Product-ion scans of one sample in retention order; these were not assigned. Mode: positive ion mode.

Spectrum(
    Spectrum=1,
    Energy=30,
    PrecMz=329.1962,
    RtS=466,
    data=[(57.8883, 76), (65.7405, 100), (80.5163, 85), (98.2921, 75), (157.1507, 74), (160.4094, 77), (235.0188, 91), (258.3694, 86)]
)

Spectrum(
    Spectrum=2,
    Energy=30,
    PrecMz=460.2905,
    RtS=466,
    data=[(88.1119, 100), (150.0486, 54), (159.0650, 72), (303.7122, 59), (383.3188, 64)]
)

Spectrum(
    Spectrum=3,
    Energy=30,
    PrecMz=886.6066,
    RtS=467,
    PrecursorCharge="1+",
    data=[(135.3110, 3), (141.3743, 3), (155.3146, 4), (184.0731, 100)]
)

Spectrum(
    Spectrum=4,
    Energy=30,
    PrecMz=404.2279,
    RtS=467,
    data=[(88.1120, 100), (113.0595, 74), (176.0837, 69), (278.2718, 62)]
)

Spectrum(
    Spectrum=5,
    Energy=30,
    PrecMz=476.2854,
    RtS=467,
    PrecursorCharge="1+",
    data=[(53.8387, 77), (77.6435, 95), (94.3721, 100), (94.4964, 88), (156.9955, 100), (221.5167, 95)]
)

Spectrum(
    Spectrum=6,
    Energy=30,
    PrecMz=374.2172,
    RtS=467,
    data=[(55.9101, 37), (88.1120, 100), (136.0060, 40), (304.7267, 38), (313.0966, 36), (322.1978, 36), (346.7645, 45)]
)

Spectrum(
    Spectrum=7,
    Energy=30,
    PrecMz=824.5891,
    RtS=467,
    data=[(98.3092, 5), (119.3540, 5), (184.0731, 100), (340.3292, 5)]
)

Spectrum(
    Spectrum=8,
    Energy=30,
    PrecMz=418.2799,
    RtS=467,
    data=[(88.1117, 100), (110.9006, 70), (131.1355, 64), (364.7290, 67)]
)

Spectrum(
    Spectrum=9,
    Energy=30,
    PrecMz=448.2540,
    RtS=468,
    data=[(62.9606, 34), (88.1121, 100), (135.1184, 37)]
)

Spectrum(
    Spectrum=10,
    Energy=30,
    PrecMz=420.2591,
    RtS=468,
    data=[(54.5382, 86), (73.2454, 92), (83.8006, 78), (88.1127, 83), (93.2948, 83), (96.6506, 83), (104.9206, 80), (107.7376, 83), (113.0600, 100)]
)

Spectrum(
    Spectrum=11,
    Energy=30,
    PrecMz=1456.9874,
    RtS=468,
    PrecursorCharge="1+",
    data=[(184.0733, 100), (188.2892, 7), (232.5330, 7), (903.6890, 7)]
)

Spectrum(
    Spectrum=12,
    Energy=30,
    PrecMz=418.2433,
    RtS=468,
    data=[(54.1608, 81), (72.4054, 100), (107.6682, 77), (178.6094, 88)]
)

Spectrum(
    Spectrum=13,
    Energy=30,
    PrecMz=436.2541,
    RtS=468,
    data=[(89.6342, 24), (99.0452, 26), (128.6537, 25), (149.0238, 100), (273.9490, 25), (296.5487, 26), (349.5623, 28)]
)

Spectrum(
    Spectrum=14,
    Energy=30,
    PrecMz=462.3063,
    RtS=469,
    data=[(88.1120, 100), (95.1208, 83), (102.1276, 84), (103.0634, 75), (233.0500, 83), (260.1897, 71)]
)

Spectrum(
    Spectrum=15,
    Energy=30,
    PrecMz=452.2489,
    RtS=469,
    data=[(120.1546, 64), (133.0856, 100), (229.9418, 72), (239.1492, 93), (305.2385, 73), (419.2790, 63)]
)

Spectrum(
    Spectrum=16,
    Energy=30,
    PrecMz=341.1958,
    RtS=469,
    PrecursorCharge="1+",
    data=[(135.1638, 87), (137.0573, 100), (144.1131, 87), (167.7963, 89)]
)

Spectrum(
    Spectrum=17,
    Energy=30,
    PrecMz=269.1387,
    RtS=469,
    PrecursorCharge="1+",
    data=[(53.4812, 80), (123.0810, 100), (153.6696, 92), (165.0907, 90), (200.0336, 83)]
)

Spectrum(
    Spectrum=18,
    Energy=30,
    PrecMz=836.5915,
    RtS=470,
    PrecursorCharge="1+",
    data=[(100.1758, 3), (142.9912, 2), (184.0731, 100)]
)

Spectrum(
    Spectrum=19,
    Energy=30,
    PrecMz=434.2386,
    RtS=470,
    data=[(66.9306, 96), (81.2443, 92), (92.7729, 93), (118.9029, 84), (121.4813, 84), (141.4505, 82), (173.0715, 100)]
)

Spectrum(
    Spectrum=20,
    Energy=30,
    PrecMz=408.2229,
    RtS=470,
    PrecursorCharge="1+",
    data=[(102.5525, 91), (138.3581, 95), (139.0544, 94), (270.2798, 100), (273.3546, 88), (334.7818, 93)]
)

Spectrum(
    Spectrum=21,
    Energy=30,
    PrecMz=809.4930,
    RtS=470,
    data=[(120.9661, 14), (164.0087, 15), (184.0734, 100), (185.0761, 35), (186.0785, 19), (187.0826, 8), (199.0442, 7), (623.5031, 9), (668.4726, 27), (766.4484, 7)]
)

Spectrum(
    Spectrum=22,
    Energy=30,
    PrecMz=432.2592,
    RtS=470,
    data=[(88.1118, 100), (99.0434, 43), (100.9744, 49), (397.8145, 46)]
)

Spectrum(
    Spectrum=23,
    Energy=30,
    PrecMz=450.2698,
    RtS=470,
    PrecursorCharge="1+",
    data=[(65.2729, 58), (88.1122, 100), (180.6494, 62), (181.8586, 70)]
)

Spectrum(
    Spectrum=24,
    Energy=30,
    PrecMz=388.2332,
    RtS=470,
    data=[(53.7796, 34), (56.2268, 32), (58.1260, 30), (75.7369, 37), (88.1121, 100), (117.9841, 29), (131.4589, 33), (311.9721, 33)]
)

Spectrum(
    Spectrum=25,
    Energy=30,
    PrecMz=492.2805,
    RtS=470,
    data=[(86.0018, 81), (94.9807, 86), (169.0855, 77), (340.7445, 85), (386.2879, 100)]
)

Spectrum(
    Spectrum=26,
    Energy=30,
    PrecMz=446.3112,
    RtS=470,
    data=[(65.3463, 71), (71.7246, 81), (73.0986, 67), (88.1128, 100), (91.1327, 63), (100.4391, 66), (354.8900, 64)]
)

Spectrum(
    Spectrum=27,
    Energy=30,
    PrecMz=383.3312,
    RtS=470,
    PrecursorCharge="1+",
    data=[(86.9654, 25), (195.1907, 29), (228.2106, 22), (357.0554, 25), (383.3297, 100)]
)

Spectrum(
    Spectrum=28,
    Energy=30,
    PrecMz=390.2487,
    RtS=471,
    data=[(71.0855, 18), (73.0297, 11), (88.1121, 17), (149.0227, 100)]
)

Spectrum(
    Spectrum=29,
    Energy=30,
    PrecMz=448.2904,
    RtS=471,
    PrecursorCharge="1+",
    data=[(53.9575, 34), (64.0733, 36), (88.1120, 100), (335.9470, 42)]
)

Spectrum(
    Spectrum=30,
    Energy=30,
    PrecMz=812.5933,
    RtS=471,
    data=[(184.0731, 100), (339.2924, 8), (623.5028, 9), (723.4557, 4), (754.5461, 5)]
)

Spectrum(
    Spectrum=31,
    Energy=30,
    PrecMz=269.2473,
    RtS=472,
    data=[(64.4325, 100), (70.2994, 81), (72.2229, 89), (115.2953, 93), (137.5212, 92), (137.5353, 90), (157.1888, 94), (158.3403, 87), (198.0121, 85), (206.0930, 91)]
)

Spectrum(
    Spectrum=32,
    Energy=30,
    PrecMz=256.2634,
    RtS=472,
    data=[(64.8657, 17), (239.4784, 15), (256.2639, 100)]
)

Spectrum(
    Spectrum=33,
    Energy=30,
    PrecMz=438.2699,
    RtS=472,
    data=[(89.0593, 100), (90.0964, 79), (177.2078, 78), (199.1178, 100), (261.8770, 77), (308.8673, 84), (337.8991, 79)]
)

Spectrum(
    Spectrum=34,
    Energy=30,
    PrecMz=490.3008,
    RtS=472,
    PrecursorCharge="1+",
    data=[(55.2812, 71), (88.1119, 100), (91.7880, 61), (95.3966, 66), (122.1203, 63), (248.3863, 71)]
)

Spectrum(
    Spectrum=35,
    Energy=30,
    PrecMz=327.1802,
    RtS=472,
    data=[(57.2070, 100), (60.4189, 86), (77.5381, 93), (84.4651, 91), (94.3408, 100), (214.3656, 100), (258.4294, 99)]
)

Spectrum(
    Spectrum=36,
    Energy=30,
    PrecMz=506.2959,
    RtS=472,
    data=[(80.5004, 65), (88.1121, 100), (88.8205, 61), (101.4784, 82), (107.4554, 62), (184.7129, 63), (230.9374, 66)]
)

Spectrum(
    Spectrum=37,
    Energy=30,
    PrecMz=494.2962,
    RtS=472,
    data=[(62.6517, 81), (69.1336, 100), (84.1128, 81), (160.6155, 85), (312.1393, 86)]
)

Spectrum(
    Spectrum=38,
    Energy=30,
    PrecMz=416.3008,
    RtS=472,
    data=[(54.0104, 97), (77.0707, 100), (216.9395, 99), (356.8453, 97)]
)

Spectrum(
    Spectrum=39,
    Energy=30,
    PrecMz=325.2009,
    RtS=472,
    data=[(76.9251, 87), (136.5669, 85), (184.3616, 100), (184.6455, 87), (191.6818, 80), (199.2440, 88)]
)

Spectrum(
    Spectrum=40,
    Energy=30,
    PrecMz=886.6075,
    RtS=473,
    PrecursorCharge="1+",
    data=[(178.8016, 16), (184.0729, 100), (253.3123, 18), (284.3482, 16), (502.3328, 20), (555.5668, 20), (862.5848, 19)]
)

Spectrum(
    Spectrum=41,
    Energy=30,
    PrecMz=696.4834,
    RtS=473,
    data=[(119.0854, 100), (133.0648, 12), (339.0327, 7), (359.0341, 7), (528.8502, 6), (533.9861, 6)]
)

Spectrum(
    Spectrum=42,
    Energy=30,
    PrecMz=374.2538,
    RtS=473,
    data=[(53.0340, 68), (55.0650, 67), (88.1118, 100), (99.1206, 61), (247.1086, 62), (271.0769, 66)]
)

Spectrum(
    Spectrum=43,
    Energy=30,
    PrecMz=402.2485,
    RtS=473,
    data=[(57.9501, 85), (69.9616, 86), (151.9315, 100), (209.0730, 80)]
)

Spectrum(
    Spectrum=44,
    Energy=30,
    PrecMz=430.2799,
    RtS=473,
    data=[(78.0606, 72), (88.1120, 100), (230.1581, 75), (288.7108, 78)]
)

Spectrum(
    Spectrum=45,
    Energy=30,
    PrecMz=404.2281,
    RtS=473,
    data=[(67.0445, 56), (88.1122, 100), (101.0591, 58), (336.8205, 56)]
)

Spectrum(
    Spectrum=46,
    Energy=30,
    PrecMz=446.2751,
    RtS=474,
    data=[(52.5552, 80), (102.7523, 81), (183.6830, 89), (192.4342, 100), (274.8037, 86), (308.9655, 95)]
)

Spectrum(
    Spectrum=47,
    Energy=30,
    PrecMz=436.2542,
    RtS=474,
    data=[(109.9331, 87), (149.0243, 100), (231.0661, 94), (307.1620, 76), (421.7031, 88)]
)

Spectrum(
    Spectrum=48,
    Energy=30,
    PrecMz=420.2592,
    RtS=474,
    data=[(63.6517, 88), (73.0097, 100), (86.3107, 85), (151.1161, 84), (217.3753, 94), (236.9726, 99)]
)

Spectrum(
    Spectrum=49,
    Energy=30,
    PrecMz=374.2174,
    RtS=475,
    data=[(55.2580, 91), (86.5231, 90), (212.9782, 87), (262.5605, 100)]
)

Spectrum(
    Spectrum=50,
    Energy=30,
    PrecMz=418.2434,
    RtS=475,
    data=[(57.2132, 83), (66.2361, 86), (74.4767, 100), (74.9933, 85)]
)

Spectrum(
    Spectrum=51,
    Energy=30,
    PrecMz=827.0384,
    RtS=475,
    data=[(146.9817, 89), (184.0732, 14), (337.2730, 7), (465.2380, 5), (621.4886, 9), (622.4883, 4), (643.4694, 100), (644.4726, 47), (767.4617, 24), (768.4652, 13)]
)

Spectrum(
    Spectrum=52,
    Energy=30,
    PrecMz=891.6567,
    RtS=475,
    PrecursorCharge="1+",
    data=[(184.0733, 100), (388.5529, 32)]
)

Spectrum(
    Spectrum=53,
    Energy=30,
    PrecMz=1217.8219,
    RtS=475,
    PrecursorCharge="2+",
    data=[(184.0732, 100), (502.3307, 13), (524.3124, 8), (643.4662, 22), (644.4708, 10), (767.4624, 14), (768.4688, 5), (804.5591, 9), (826.5395, 15), (827.5411, 12)]
)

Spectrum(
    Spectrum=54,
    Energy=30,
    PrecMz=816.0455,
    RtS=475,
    data=[(86.0962, 7), (124.9993, 3), (146.9815, 7), (170.0575, 2), (184.0732, 100), (502.3307, 3), (643.4684, 5), (644.4663, 3), (646.4901, 2)]
)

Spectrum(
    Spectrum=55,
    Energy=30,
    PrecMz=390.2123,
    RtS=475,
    data=[(57.0697, 22), (149.0234, 100), (188.9272, 14), (264.2998, 12)]
)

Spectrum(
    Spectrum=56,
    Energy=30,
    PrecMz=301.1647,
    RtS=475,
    data=[(56.1125, 89), (118.9697, 82), (128.4320, 95), (191.3144, 100)]
)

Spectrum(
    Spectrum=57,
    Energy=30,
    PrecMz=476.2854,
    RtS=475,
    data=[(58.2698, 70), (101.1582, 80), (108.3877, 73), (194.5637, 100), (267.9004, 73)]
)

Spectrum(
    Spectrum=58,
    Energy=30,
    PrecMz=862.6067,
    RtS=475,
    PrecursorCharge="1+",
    data=[(184.0732, 100), (804.5546, 6)]
)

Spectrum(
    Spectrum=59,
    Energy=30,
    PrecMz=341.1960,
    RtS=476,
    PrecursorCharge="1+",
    data=[(94.2880, 85), (100.5938, 100), (309.8484, 99)]
)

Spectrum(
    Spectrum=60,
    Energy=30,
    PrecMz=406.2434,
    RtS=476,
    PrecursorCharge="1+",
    data=[(58.0286, 86), (104.2810, 100), (124.4617, 97), (308.1670, 98)]
)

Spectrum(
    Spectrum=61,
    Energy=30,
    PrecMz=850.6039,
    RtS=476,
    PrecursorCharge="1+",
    data=[(134.6630, 16), (184.0728, 100), (310.6028, 18), (456.7771, 22), (667.4660, 25)]
)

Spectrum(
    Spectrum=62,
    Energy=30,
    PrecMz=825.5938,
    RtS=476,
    data=[(146.9817, 58), (184.0732, 16), (337.2746, 4), (465.2397, 3), (621.4863, 10), (643.4695, 100), (767.4615, 23)]
)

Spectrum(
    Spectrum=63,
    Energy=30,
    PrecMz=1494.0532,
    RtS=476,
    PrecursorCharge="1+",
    data=[(184.0730, 100), (297.1378, 4), (308.9870, 4), (728.5225, 7)]
)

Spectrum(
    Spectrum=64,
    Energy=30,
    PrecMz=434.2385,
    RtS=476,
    data=[(161.5102, 100), (182.1359, 95), (184.0749, 87), (220.7183, 89)]
)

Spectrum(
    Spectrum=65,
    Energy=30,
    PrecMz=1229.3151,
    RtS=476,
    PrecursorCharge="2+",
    data=[(184.0732, 18), (449.5113, 11), (643.4671, 100), (644.4750, 74), (721.9370, 13), (767.4647, 46), (768.4664, 40), (826.5305, 82), (827.5443, 48)]
)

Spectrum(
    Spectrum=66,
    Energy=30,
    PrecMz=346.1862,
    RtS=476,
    data=[(58.0327, 85), (58.0640, 100), (88.9189, 89), (88.9298, 88), (91.9219, 95), (167.0021, 99), (207.1422, 96), (251.9966, 85), (280.0996, 89), (284.8565, 94)]
)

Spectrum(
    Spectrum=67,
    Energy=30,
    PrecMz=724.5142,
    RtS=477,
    data=[(101.2024, 26), (119.0857, 100), (134.7233, 33), (161.2479, 31), (165.3367, 26), (246.8942, 26), (487.4129, 28)]
)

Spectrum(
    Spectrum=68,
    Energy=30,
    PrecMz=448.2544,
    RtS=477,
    data=[(67.4557, 95), (71.0677, 86), (138.6292, 100), (139.7703, 99), (281.2978, 90)]
)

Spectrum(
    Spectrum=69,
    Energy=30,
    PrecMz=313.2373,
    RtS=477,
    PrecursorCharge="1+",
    data=[(67.8853, 100), (79.0082, 83), (99.0074, 89), (159.8354, 99)]
)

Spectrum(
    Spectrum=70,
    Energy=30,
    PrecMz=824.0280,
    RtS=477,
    data=[(117.9714, 7), (184.0728, 100), (313.0871, 8), (341.1793, 11), (502.3316, 31), (503.3335, 10), (524.3143, 25), (766.5446, 8), (824.0215, 9)]
)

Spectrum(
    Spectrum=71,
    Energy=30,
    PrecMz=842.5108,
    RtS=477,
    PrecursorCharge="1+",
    data=[(162.9549, 100), (184.0723, 86), (460.7466, 20), (586.1792, 24), (751.2055, 21), (783.4537, 43)]
)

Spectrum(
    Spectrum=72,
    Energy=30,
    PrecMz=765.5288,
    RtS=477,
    data=[(86.0963, 3), (184.0732, 100)]
)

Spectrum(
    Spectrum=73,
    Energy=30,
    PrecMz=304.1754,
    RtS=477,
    data=[(85.5627, 99), (105.6086, 80), (110.6794, 100), (165.4015, 88)]
)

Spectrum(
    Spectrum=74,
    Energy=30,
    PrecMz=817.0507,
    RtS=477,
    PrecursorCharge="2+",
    data=[(184.0732, 100), (185.0768, 4)]
)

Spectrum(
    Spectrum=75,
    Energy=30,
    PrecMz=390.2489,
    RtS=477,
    data=[(55.0682, 19), (149.0225, 100), (167.0355, 27), (195.7726, 18), (250.1316, 22), (334.0009, 24), (374.8683, 19)]
)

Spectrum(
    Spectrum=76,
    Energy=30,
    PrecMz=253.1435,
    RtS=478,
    data=[(55.5323, 79), (79.1434, 100), (86.6225, 78), (119.7118, 85)]
)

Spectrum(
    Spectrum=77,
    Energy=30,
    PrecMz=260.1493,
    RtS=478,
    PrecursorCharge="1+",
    data=[(57.5918, 89), (77.2335, 100), (98.6811, 80), (105.8381, 79), (159.1210, 79), (199.3416, 78)]
)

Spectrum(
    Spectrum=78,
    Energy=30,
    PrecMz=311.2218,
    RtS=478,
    data=[(52.6965, 83), (67.1529, 100), (127.3283, 88), (295.0379, 90)]
)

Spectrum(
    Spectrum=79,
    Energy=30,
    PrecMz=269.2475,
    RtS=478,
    data=[(52.8505, 100), (80.6849, 79), (101.8543, 87), (107.7918, 88), (240.4557, 85)]
)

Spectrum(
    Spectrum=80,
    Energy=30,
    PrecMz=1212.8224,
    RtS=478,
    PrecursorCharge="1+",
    data=[(184.0740, 98), (255.0940, 100), (625.8047, 66)]
)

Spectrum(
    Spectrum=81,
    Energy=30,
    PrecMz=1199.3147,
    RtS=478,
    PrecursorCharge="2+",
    data=[(184.0731, 100), (352.1505, 8), (643.4670, 12), (644.4724, 16), (767.4865, 9), (1907.5623, 12), (2015.6716, 10)]
)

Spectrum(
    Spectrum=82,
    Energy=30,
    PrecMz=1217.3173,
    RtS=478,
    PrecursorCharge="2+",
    data=[(184.0729, 100), (185.0781, 15), (465.3390, 12), (524.3126, 12), (643.4727, 19), (644.4715, 23), (768.4756, 18), (827.5493, 15), (1855.2212, 16)]
)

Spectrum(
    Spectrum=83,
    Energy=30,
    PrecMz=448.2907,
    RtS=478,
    data=[(54.3729, 87), (80.8739, 86), (99.3291, 93), (153.1230, 92), (178.8626, 90), (328.4568, 100)]
)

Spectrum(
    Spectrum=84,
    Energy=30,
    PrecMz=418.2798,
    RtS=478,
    data=[(77.9231, 100), (92.6145, 90), (125.5591, 87), (192.4737, 89), (200.5244, 92)]
)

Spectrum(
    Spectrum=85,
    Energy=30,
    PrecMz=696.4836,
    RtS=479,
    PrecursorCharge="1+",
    data=[(119.0856, 100), (120.0891, 29), (243.2968, 33), (298.7744, 26), (376.3561, 29), (557.4605, 40)]
)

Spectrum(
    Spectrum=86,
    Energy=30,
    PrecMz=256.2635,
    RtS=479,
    data=[(63.8013, 19), (89.2936, 24), (168.6424, 22), (168.6611, 19), (253.2151, 17), (256.2625, 100)]
)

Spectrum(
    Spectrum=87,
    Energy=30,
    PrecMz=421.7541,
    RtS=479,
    data=[(62.6194, 44), (186.3748, 45), (252.9830, 43), (334.9202, 50), (341.1783, 100)]
)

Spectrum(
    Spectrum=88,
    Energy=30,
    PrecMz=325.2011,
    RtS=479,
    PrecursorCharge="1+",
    data=[(68.2136, 75), (70.3913, 71), (70.7392, 72), (92.6641, 83), (115.6735, 87), (299.2592, 74), (307.1511, 100)]
)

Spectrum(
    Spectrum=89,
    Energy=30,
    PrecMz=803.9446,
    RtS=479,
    data=[(86.0963, 3), (184.0733, 100)]
)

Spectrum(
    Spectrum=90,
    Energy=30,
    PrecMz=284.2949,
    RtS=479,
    data=[(54.1152, 25), (56.9368, 25), (57.3364, 31), (59.9705, 23), (62.1527, 26), (86.3740, 27), (131.3307, 27), (284.2958, 100)]
)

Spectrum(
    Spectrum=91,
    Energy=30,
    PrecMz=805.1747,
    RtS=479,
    data=[(86.0963, 3), (184.0734, 100), (185.0766, 4)]
)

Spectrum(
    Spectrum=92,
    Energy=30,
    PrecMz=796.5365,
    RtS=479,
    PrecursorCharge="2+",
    data=[(184.0735, 100), (186.0786, 6), (189.5863, 6), (524.3150, 6), (574.3173, 5), (605.4565, 11), (643.4737, 11), (729.4415, 7), (826.5302, 8)]
)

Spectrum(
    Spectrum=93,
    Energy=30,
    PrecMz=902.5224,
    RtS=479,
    data=[(157.8102, 79), (392.4423, 82), (502.3251, 100), (574.1091, 86), (860.4162, 94)]
)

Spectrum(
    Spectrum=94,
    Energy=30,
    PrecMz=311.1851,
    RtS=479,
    data=[(50.6458, 75), (65.0885, 78), (178.2635, 100)]
)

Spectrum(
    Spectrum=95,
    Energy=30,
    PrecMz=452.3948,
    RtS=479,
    data=[(52.9372, 94), (113.7947, 89), (299.5542, 100), (389.7978, 96), (433.8383, 82)]
)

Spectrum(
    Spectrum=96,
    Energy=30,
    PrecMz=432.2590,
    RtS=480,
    data=[(80.1330, 100), (110.8260, 93), (127.8742, 100), (133.0216, 87)]
)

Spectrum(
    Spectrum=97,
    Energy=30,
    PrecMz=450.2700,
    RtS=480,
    data=[(61.7577, 95), (127.4415, 91), (154.7241, 94), (274.3839, 100)]
)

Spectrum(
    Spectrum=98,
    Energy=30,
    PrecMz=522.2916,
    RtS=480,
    data=[(55.8458, 100), (133.5000, 91), (172.3899, 92)]
)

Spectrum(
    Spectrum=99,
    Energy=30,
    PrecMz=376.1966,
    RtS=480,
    data=[(82.7525, 89), (88.8300, 100), (122.2530, 87), (157.8620, 95), (314.0406, 94)]
)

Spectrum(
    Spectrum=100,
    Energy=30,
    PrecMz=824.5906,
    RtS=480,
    data=[(117.0395, 5), (168.9907, 4), (184.0732, 100), (184.0934, 8), (502.3307, 9), (503.3268, 5), (524.3169, 10)]
)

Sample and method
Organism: Caenorhabditis elegans
Mass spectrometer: Thermo Orbitrap ID-X Tribrid
Sample: time: day 1 adult; genotype: wild type; material: whole worms (day 1 adults); method: positive mode lipidomics, C18; medium: NGM plates with OP50, 51 mM NaCl; chromatography: Reversed phase; Thermo Accucore Vanquish C18+ UHPLC (100 x 2.1mm, 1.5um)
Project: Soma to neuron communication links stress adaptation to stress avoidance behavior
